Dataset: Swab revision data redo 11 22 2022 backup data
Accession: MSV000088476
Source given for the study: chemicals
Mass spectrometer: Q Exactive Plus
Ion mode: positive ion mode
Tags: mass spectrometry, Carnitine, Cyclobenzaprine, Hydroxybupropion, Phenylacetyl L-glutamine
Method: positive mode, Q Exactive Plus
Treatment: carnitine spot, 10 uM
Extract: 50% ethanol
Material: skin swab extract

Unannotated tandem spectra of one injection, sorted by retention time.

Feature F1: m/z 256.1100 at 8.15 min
67.055 | 94
118.101 | 100
198.111 | 93
200.079 | 95
239.091 | 84

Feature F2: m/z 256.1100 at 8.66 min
131.932 | 49
146.125 | 67
200.078 | 100

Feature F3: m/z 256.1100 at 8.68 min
200.078 | 100
228.076 | 57

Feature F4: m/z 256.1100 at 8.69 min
81.904 | 71
200.079 | 100

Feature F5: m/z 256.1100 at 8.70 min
85.990 | 91
91.054 | 100
218.082 | 79

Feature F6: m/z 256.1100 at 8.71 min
80.013 | 84
200.079 | 100

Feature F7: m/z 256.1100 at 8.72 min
54.518 | 15
70.120 | 100
75.502 | 27
96.616 | 57
134.281 | 22
174.368 | 19
182.328 | 18

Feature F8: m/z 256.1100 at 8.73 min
53.328 | 33
63.607 | 25
70.119 | 89
70.124 | 100
80.361 | 27
96.613 | 35
96.618 | 71
105.293 | 30
163.234 | 29
200.078 | 56

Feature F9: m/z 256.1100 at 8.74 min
86.062 | 44
160.033 | 47
161.084 | 45
164.198 | 42
193.121 | 60
200.079 | 100

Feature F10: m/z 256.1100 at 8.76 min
154.073 | 100
181.856 | 90
182.067 | 97
200.080 | 99

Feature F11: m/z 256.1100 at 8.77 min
96.081 | 86
105.096 | 100

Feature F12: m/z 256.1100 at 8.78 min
69.045 | 76
137.023 | 100
238.121 | 84

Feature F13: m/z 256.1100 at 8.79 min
57.071 | 80
66.984 | 67
95.086 | 100
200.077 | 94
206.121 | 77
237.945 | 73

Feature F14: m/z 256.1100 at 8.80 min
59.984 | 60
78.108 | 54
200.079 | 100

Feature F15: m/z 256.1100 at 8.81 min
62.889 | 51
81.070 | 55
91.930 | 57
166.127 | 50
185.095 | 51
200.078 | 100
219.790 | 53

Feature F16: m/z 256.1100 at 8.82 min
79.986 | 80
85.865 | 92
200.080 | 100

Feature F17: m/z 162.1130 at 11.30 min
80.037 | 66
81.045 | 25
105.034 | 100
121.063 | 51
122.066 | 21
144.044 | 40

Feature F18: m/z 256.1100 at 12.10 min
110.072 | 100
111.092 | 28
114.092 | 25
149.082 | 29
173.082 | 25
174.078 | 46
188.094 | 26
214.108 | 55
215.104 | 50
216.112 | 51

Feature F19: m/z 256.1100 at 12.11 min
50.006 | 63
67.076 | 67
75.958 | 68
81.020 | 69
88.076 | 66
138.154 | 70
200.080 | 100
228.074 | 92
238.206 | 73

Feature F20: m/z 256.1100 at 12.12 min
74.023 | 50
97.076 | 51
116.972 | 100
139.987 | 80
181.868 | 54
182.068 | 74
200.080 | 79
228.073 | 73

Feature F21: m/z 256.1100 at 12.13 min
57.935 | 51
116.972 | 47
125.908 | 33
137.024 | 46
139.988 | 100
171.176 | 33
176.933 | 86
200.078 | 95
207.239 | 33
228.073 | 52

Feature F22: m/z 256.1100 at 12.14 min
57.936 | 36
84.960 | 86
116.972 | 38
139.988 | 81
158.927 | 37
176.933 | 100
199.951 | 38
200.079 | 67
232.924 | 55
246.192 | 32

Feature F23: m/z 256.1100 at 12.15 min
56.966 | 31
84.960 | 100
116.972 | 41
139.988 | 43
158.928 | 81
176.934 | 87
188.956 | 30
200.078 | 32
228.075 | 37
232.926 | 77

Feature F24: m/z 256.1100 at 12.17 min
84.960 | 89
113.964 | 34
116.973 | 28
139.988 | 36
158.927 | 73
176.933 | 100
194.944 | 35
197.084 | 23
199.951 | 26
232.925 | 83

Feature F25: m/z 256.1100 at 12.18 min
72.938 | 31
84.960 | 100
158.927 | 51
176.934 | 82
194.943 | 34
199.951 | 34
200.079 | 66
228.073 | 36
232.925 | 55
238.059 | 37

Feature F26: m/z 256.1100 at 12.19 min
72.938 | 52
84.960 | 100
119.158 | 43
138.027 | 44
158.928 | 75
176.934 | 94
194.944 | 69
200.078 | 69
214.914 | 40
232.926 | 98

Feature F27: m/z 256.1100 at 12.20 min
67.987 | 39
72.938 | 47
84.960 | 99
113.964 | 42
158.927 | 64
176.934 | 100
197.892 | 45
200.079 | 48
232.925 | 100
245.986 | 41

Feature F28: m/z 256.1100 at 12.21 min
69.071 | 60
70.066 | 68
72.938 | 54
84.960 | 99
95.086 | 49
176.933 | 78
194.945 | 54
197.892 | 65
232.924 | 100
233.010 | 48

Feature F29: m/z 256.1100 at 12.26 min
79.114 | 54
84.960 | 53
155.975 | 84
158.927 | 84
176.933 | 89
193.880 | 60
197.891 | 65
200.078 | 100
212.957 | 73
232.926 | 86
